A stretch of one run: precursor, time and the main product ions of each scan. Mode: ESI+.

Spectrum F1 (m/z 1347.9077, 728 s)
Mass	RA (%)
158.966	2.5
226.951	6.6
362.923	3.5
430.919	2.4
566.890	6.1
685.434	100.0
685.511	2.3
686.434	39.2
687.443	10.6
688.443	3.9
703.440	2.4
726.470	3.1
878.828	3.2
902.110	2.3

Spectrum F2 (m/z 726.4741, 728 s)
Mass	RA (%)
685.435	100.0
686.438	43.1
687.440	10.8
688.448	1.6

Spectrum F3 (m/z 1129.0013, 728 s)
Mass	RA (%)
226.950	11.8
293.167	3.8
296.331	3.7
340.886	3.9
400.988	3.9
426.786	4.6
427.271	4.0
448.920	3.9
466.533	100.0
467.537	37.2
468.535	14.4
685.411	6.1
859.162	4.3
1014.378	4.7

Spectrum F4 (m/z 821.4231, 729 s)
Mass	RA (%)
157.088	5.9
158.966	10.2
160.073	5.7
161.106	10.6
163.142	5.4
226.951	30.7
268.961	5.7
430.891	5.5
564.888	5.8
622.965	6.2
634.874	6.3
685.433	100.0
686.439	37.5
687.437	14.1

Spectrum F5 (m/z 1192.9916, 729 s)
Mass	RA (%)
226.949	23.2
352.896	7.2
362.921	10.8
472.906	7.5
498.904	6.9
530.531	11.1
530.840	8.8
531.487	8.5
685.436	100.0
686.438	57.3
687.441	18.3
949.855	8.5
1048.730	9.1
1157.769	6.7

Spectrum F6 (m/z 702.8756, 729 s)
Mass	RA (%)
107.971	5.8
158.962	26.7
226.951	78.2
227.955	8.5
294.936	6.4
362.929	19.2
430.913	100.0
431.913	10.5
432.920	8.6
495.270	10.0
498.899	39.9
551.343	6.7
566.887	27.0
663.463	10.5

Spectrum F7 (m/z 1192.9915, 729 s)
Mass	RA (%)
158.962	6.4
226.949	23.3
301.183	6.4
311.058	7.6
363.919	6.2
533.304	6.8
534.246	6.4
535.284	7.1
536.574	9.5
685.434	100.0
686.439	46.8
687.451	8.5
884.918	7.1
980.601	6.7

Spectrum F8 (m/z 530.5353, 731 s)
Mass	RA (%)
158.999	42.4
227.006	100.0
228.002	17.0
237.050	17.0
269.030	23.5
335.788	22.1
363.019	89.9
421.185	20.7
431.011	22.6
487.337	20.3
499.065	19.4
527.468	26.7
528.598	18.4
528.678	27.6

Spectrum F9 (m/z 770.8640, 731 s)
Mass	RA (%)
108.106	20.6
109.108	16.9
140.179	10.3
159.002	50.4
227.005	100.0
363.011	31.0
431.022	27.1
432.023	9.6
499.022	52.6
524.606	10.2
567.029	44.7
635.033	20.5
703.049	20.5
767.673	11.7

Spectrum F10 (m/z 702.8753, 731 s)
Mass	RA (%)
91.005	8.3
159.001	35.0
227.006	83.6
295.006	19.9
333.298	12.1
363.012	19.4
364.011	14.8
431.019	100.0
495.386	10.8
499.022	19.2
551.443	11.8
567.022	30.7
607.543	10.6
629.064	8.1

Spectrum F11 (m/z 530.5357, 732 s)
Mass	RA (%)
125.090	13.3
159.040	55.6
176.223	14.9
193.154	11.4
227.059	100.0
228.068	13.6
336.255	12.7
363.099	22.5
424.967	11.4
431.124	16.2
520.253	11.7
520.721	12.4
527.210	11.7
528.804	20.0

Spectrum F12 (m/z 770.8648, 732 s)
Mass	RA (%)
108.133	14.5
159.039	42.1
227.060	100.0
295.080	9.3
363.101	24.5
431.121	40.4
432.125	12.0
438.484	8.9
499.141	47.5
517.695	9.6
567.161	62.7
588.067	9.6
635.185	10.8
636.181	16.0

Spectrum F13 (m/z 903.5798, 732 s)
Mass	RA (%)
227.060	100.0
363.098	49.1
431.119	33.5
499.141	32.5
567.161	24.2
592.549	12.7
635.183	34.7
637.181	13.1
703.204	28.1
771.217	34.7
826.926	14.4
885.983	21.4
886.981	23.6
887.976	13.6

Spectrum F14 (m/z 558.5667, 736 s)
Mass	RA (%)
159.040	39.0
163.023	55.0
217.021	74.0
227.056	100.0
345.092	45.0
355.067	74.0
356.118	42.0
422.426	38.0
451.917	42.0
518.666	39.0
555.616	77.0
555.651	40.0
556.617	39.0
556.830	43.0

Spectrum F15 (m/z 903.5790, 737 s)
Mass	RA (%)
227.061	100.0
228.059	15.7
295.096	17.5
363.103	28.3
369.243	11.8
431.120	37.4
499.149	16.7
567.158	18.7
568.170	13.2
606.546	13.8
635.181	40.9
703.210	21.7
771.235	22.0
885.981	14.6

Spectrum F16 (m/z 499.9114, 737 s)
Mass	RA (%)
159.038	26.2
163.028	6.0
227.060	100.0
228.065	15.1
229.064	7.8
277.281	6.8
295.084	10.2
319.210	6.1
363.102	13.2
387.081	5.5
496.815	31.2
497.576	7.0
497.814	16.0
498.033	6.6

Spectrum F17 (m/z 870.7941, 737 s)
Mass	RA (%)
159.041	16.1
205.829	9.6
227.058	100.0
279.334	11.1
299.048	9.6
363.102	9.9
431.123	38.2
567.161	13.6
592.539	11.3
594.540	13.0
737.214	11.7
771.235	12.6
800.062	18.4
867.973	12.4

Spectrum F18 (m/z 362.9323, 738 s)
Mass	RA (%)
91.017	6.9
107.018	8.4
149.094	8.0
157.059	7.1
159.039	93.1
160.045	14.0
163.152	6.4
177.060	6.7
206.194	6.4
227.059	100.0
259.143	6.9
360.403	6.7
361.382	8.2
361.414	6.7

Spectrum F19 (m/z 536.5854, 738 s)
Mass	RA (%)
133.048	84.5
227.061	91.5
231.036	52.1
274.820	52.1
311.064	57.7
387.410	53.5
453.993	53.5
458.066	69.0
508.063	54.9
520.780	70.4
533.827	60.6
534.094	100.0
534.600	57.7
534.806	53.5

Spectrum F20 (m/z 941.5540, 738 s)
Mass	RA (%)
159.040	14.9
227.059	100.0
295.075	11.4
431.121	25.0
499.140	15.1
500.176	10.7
613.547	12.1
635.184	25.0
699.614	14.0
700.621	10.8
703.203	17.8
771.231	15.1
771.721	10.8
907.247	12.0

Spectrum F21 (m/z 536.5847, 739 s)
Mass	RA (%)
159.039	76.2
198.069	60.3
227.058	100.0
229.064	74.6
265.054	79.4
465.746	73.0
493.688	61.9
531.149	71.4
533.574	61.9
533.625	52.4
533.707	68.3
534.080	65.1
534.819	71.4
535.056	73.0

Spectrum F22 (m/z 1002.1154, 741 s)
Mass	RA (%)
227.058	58.8
363.103	15.4
431.128	11.7
466.757	45.8
467.762	26.5
467.814	10.2
494.803	100.0
495.811	44.2
496.814	13.1
499.155	11.3
567.162	12.7
703.197	19.6
938.288	10.6
999.294	9.8

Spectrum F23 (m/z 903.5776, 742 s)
Mass	RA (%)
159.040	20.6
227.059	100.0
363.099	29.3
431.118	37.2
492.483	29.3
519.490	31.5
520.498	58.0
521.498	22.3
548.542	26.8
575.535	21.2
606.576	42.2
635.185	38.0
703.208	28.4
771.218	51.1

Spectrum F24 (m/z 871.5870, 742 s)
Mass	RA (%)
159.038	19.4
227.060	100.0
321.012	13.1
363.101	39.0
431.124	31.9
432.132	9.8
499.142	17.1
533.524	9.8
567.161	21.3
577.203	10.0
592.564	13.3
593.563	29.6
800.071	18.1
801.081	15.0

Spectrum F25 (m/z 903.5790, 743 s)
Mass	RA (%)
227.060	86.1
363.100	30.9
460.446	48.4
492.488	39.9
493.495	29.7
519.487	46.6
520.499	100.0
521.500	45.2
548.538	38.1
606.573	74.8
635.178	29.7
635.595	30.6
771.226	31.6
887.994	31.4

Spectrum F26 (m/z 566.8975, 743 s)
Mass	RA (%)
159.040	49.9
160.045	7.7
227.059	100.0
281.317	6.8
295.078	13.7
363.102	57.4
386.396	7.1
431.122	35.4
432.130	13.7
433.122	13.2
464.745	10.2
499.133	8.3
564.943	9.5
566.891	7.2

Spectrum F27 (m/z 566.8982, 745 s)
Mass	RA (%)
152.185	6.0
157.059	5.7
159.039	41.0
227.060	100.0
228.061	6.8
295.080	37.2
296.083	8.7
363.102	74.4
364.104	10.8
365.113	6.8
431.121	43.0
432.125	6.3
500.426	6.1
533.579	5.8

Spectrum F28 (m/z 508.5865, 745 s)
Mass	RA (%)
159.044	29.5
227.061	100.0
290.944	39.4
371.373	28.0
405.103	30.3
429.287	32.6
435.496	33.3
505.790	27.3
506.818	34.9

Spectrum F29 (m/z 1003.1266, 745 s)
Mass	RA (%)
227.062	61.5
363.103	12.7
415.121	10.0
431.118	23.4
466.760	100.0
467.766	28.5
468.770	10.5
494.800	28.9
495.810	12.7
496.813	10.0
635.183	13.7
637.214	9.2
703.200	12.7
933.193	9.6

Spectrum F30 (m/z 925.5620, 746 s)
Mass	RA (%)
227.003	100.0
431.010	26.7
527.329	37.5
528.322	24.0
537.365	23.3
542.357	70.1
543.360	30.6
545.372	22.6
555.356	25.0
570.397	23.3
627.404	31.9
628.406	40.3
657.416	22.6
907.757	37.5

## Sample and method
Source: Cyanobacteria
Instrument: maXis
Preparation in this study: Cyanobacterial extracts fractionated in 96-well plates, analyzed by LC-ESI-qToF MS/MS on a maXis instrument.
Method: LC-ESI-qToF MS/MS, maXis
Data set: Cyanobacteria
